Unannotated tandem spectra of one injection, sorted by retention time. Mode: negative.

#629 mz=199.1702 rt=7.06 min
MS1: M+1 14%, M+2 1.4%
mz: [199.1691, 116.9285]
rel_int: [1.000, 0.129]

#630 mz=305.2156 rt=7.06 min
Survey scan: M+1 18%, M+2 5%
mz: [305.2155, 219.0881]
rel_int: [1.000, 0.065]

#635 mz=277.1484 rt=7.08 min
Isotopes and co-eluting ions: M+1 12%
mz: [277.1491]
rel_int: [1.000]

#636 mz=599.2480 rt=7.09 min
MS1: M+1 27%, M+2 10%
mz: [303.0171, 182.9972, 424.1796, 158.9757, 381.1712, 122.9743, 581.2324, 423.1803]
rel_int: [1.000, 0.878, 0.687, 0.626, 0.574, 0.530, 0.496, 0.426]

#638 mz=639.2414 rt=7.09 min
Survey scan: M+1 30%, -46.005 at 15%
mz: [556.2901, 299.0429, 382.9999, 555.2792]
rel_int: [1.000, 0.939, 0.833, 0.712]

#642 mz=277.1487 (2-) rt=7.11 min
mz: [277.1488, 274.1819, 457.3356, 217.1135, 458.3390, 413.2726, 246.4335, 314.4817, 498.3847]
rel_int: [1.000, 0.140, 0.114, 0.061, 0.054, 0.046, 0.042, 0.035, 0.034]

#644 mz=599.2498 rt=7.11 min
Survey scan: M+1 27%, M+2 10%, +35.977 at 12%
mz: [303.0170, 423.1797, 305.2142]
rel_int: [1.000, 0.860, 0.599]

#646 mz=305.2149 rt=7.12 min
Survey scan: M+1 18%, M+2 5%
mz: [305.2152, 211.3339]
rel_int: [1.000, 0.089]

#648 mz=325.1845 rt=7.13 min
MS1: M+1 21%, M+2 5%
mz: [325.1848, 183.0158]
rel_int: [1.000, 0.076]

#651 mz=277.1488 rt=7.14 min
mz: [277.1481, 277.1837, 277.1594]
rel_int: [1.000, 0.207, 0.187]

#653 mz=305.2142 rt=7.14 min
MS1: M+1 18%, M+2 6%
mz: [305.2159, 289.1705, 219.0886]
rel_int: [1.000, 0.055, 0.033]

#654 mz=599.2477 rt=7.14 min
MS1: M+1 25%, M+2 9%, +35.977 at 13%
mz: [303.0140, 423.1773, 557.1351, 305.2193, 424.1805]
rel_int: [1.000, 0.936, 0.839, 0.807, 0.774]

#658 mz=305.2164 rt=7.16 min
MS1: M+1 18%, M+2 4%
mz: [305.2161, 219.0854]
rel_int: [1.000, 0.057]

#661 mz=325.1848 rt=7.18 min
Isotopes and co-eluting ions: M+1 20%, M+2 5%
mz: [325.1848, 183.0117]
rel_int: [1.000, 0.127]

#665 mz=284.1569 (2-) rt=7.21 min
mz: [284.1565, 287.2219, 499.8036, 183.1755, 166.0885, 471.3463]
rel_int: [1.000, 0.356, 0.083, 0.055, 0.047, 0.044]

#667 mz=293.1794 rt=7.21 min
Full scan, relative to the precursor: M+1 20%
mz: [293.1817, 236.1064, 221.1561]
rel_int: [1.000, 0.144, 0.124]

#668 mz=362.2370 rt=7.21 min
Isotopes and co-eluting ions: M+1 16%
mz: [362.2388, 291.1428, 305.2145]
rel_int: [1.000, 0.319, 0.298]

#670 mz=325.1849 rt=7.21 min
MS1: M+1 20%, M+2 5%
mz: [325.1839, 183.0125]
rel_int: [1.000, 0.075]

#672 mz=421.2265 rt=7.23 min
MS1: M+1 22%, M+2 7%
mz: [421.2280]
rel_int: [1.000]

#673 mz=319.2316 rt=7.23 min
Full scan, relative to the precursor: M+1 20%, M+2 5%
mz: [319.2323, 110.0354]
rel_int: [1.000, 0.055]

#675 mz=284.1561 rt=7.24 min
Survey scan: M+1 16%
mz: [284.1534]
rel_int: [1.000]

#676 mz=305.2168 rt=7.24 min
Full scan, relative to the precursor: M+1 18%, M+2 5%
mz: [305.2154, 219.0913, 294.8992, 289.1676]
rel_int: [1.000, 0.035, 0.034, 0.029]

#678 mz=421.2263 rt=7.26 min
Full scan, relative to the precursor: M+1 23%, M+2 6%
mz: [421.2267]
rel_int: [1.000]

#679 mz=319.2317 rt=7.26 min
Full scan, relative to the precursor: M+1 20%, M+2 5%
mz: [319.2315]
rel_int: [1.000]

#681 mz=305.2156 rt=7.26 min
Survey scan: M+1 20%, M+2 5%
mz: [305.2164, 289.1631]
rel_int: [1.000, 0.024]

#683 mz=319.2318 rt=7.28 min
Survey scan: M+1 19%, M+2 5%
mz: [319.2321]
rel_int: [1.000]

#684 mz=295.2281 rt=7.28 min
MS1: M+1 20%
mz: [295.2305, 188.9393]
rel_int: [1.000, 0.352]

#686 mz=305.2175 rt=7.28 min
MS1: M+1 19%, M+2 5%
mz: [305.2165, 219.0846, 289.1579]
rel_int: [1.000, 0.057, 0.040]

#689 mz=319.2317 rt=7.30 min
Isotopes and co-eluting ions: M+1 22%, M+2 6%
mz: [319.2318, 261.0544]
rel_int: [1.000, 0.044]

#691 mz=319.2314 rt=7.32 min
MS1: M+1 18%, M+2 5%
mz: [319.2326, 260.0146]
rel_int: [1.000, 0.044]

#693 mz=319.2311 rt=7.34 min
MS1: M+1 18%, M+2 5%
mz: [319.2316]
rel_int: [1.000]

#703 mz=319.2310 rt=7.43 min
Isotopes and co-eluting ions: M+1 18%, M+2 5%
mz: [319.2314, 307.9488, 155.0687]
rel_int: [1.000, 0.051, 0.048]

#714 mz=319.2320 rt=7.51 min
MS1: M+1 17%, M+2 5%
mz: [319.2312]
rel_int: [1.000]

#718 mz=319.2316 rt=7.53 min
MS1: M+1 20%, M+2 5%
mz: [319.2304, 319.1968]
rel_int: [1.000, 0.067]

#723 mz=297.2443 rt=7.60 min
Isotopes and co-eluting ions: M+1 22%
mz: [297.2448, 171.1037]
rel_int: [1.000, 0.179]

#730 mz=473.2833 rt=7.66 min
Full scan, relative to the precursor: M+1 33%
mz: [473.2833]
rel_int: [1.000]

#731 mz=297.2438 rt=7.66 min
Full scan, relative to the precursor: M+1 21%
mz: [297.2448, 279.2328]
rel_int: [1.000, 0.321]

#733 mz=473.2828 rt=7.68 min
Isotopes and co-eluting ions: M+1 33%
mz: [473.2830]
rel_int: [1.000]

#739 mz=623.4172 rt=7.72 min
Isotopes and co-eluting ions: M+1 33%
mz: [443.3527, 444.3559, 119.0354, 179.0556, 445.3671]
rel_int: [1.000, 0.601, 0.321, 0.150, 0.126]

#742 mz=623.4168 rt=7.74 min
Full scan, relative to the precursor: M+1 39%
mz: [443.3547, 444.3535, 119.0337, 179.0560, 113.0235]
rel_int: [1.000, 0.344, 0.245, 0.239, 0.122]

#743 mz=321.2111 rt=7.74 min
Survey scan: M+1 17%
mz: [321.2092, 168.0293]
rel_int: [1.000, 0.101]

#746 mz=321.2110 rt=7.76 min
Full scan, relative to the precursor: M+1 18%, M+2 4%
mz: [321.2108, 187.2070]
rel_int: [1.000, 0.060]

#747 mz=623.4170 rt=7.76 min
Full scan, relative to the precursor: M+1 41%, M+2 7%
mz: [443.3522, 179.0552, 119.0345, 444.3557, 350.2122, 445.3618]
rel_int: [1.000, 0.247, 0.216, 0.210, 0.087, 0.083]

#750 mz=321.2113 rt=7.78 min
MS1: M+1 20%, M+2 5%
mz: [321.2113]
rel_int: [1.000]

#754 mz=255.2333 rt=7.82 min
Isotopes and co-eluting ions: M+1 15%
mz: [255.2342]
rel_int: [1.000]

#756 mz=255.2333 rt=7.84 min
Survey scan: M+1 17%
mz: [255.2318, 237.0522]
rel_int: [1.000, 0.065]

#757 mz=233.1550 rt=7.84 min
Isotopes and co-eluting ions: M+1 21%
mz: [233.1545]
rel_int: [1.000]

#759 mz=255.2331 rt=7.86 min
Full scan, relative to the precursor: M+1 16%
mz: [255.2328]
rel_int: [1.000]

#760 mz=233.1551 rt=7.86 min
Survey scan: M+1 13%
mz: [233.1551]
rel_int: [1.000]

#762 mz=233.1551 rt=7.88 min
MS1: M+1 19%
mz: [233.1544]
rel_int: [1.000]

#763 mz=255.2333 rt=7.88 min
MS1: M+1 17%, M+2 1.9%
mz: [255.2323]
rel_int: [1.000]

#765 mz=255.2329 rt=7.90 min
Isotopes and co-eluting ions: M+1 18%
mz: [255.2340, 178.0663]
rel_int: [1.000, 0.130]

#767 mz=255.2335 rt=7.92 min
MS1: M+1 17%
mz: [255.2331]
rel_int: [1.000]

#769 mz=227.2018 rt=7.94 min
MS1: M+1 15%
mz: [227.2018, 188.9385]
rel_int: [1.000, 0.101]

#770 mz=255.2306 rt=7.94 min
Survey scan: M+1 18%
mz: [255.2338]
rel_int: [1.000]

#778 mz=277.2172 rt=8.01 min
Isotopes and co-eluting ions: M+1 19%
mz: [277.2170]
rel_int: [1.000]

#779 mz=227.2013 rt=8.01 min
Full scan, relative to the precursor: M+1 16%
mz: [227.2022, 188.9393]
rel_int: [1.000, 0.045]

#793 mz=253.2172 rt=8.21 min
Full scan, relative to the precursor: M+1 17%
mz: [253.2167, 112.9866]
rel_int: [1.000, 0.170]

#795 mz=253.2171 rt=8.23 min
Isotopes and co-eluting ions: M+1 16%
mz: [253.2178, 142.0599]
rel_int: [1.000, 0.123]

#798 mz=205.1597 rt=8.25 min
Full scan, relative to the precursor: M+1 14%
mz: [205.1598, 189.1287]
rel_int: [1.000, 0.033]

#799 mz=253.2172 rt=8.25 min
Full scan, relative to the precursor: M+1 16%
mz: [253.2173, 142.8348]
rel_int: [1.000, 0.082]

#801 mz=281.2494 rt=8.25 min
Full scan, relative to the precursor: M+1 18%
mz: [281.2487, 280.7040]
rel_int: [1.000, 0.179]

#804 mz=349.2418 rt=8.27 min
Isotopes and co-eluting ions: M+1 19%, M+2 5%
mz: [349.2419, 253.2204]
rel_int: [1.000, 0.095]

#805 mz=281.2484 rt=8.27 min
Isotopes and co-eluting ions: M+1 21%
mz: [281.2479]
rel_int: [1.000]

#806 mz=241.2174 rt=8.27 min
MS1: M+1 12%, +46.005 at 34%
mz: [241.2188]
rel_int: [1.000]

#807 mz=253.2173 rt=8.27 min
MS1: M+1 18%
mz: [253.2173, 113.0145]
rel_int: [1.000, 0.078]

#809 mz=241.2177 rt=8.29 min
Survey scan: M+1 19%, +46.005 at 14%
mz: [241.2185]
rel_int: [1.000]

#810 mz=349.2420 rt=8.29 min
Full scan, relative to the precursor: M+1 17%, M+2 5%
mz: [349.2417, 302.2234]
rel_int: [1.000, 0.128]

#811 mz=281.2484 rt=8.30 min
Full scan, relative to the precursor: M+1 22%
mz: [281.2476, 156.9553]
rel_int: [1.000, 0.237]

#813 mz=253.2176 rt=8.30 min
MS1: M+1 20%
mz: [253.2179]
rel_int: [1.000]

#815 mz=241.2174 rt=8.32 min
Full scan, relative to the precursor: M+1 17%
mz: [241.2168]
rel_int: [1.000]

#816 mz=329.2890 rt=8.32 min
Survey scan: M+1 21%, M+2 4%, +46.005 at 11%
mz: [329.2894, 311.2784, 313.2550, 314.2539]
rel_int: [1.000, 0.126, 0.072, 0.067]

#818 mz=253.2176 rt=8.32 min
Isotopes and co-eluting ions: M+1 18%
mz: [253.2168, 235.2060]
rel_int: [1.000, 0.038]

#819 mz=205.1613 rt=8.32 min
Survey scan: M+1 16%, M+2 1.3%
mz: [205.1596, 189.1301]
rel_int: [1.000, 0.039]

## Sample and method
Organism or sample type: Asparagopsis taxiformis
Acquired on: Bruker timsTOF
Run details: time: Winter; material: gametophyte thalli; sampling year: 2021; fractiontype: I'; chromatography: Reversed phase; Phenomenex Kinetex C18 (50 x 2.1mm,1.7um); month: 12
Study: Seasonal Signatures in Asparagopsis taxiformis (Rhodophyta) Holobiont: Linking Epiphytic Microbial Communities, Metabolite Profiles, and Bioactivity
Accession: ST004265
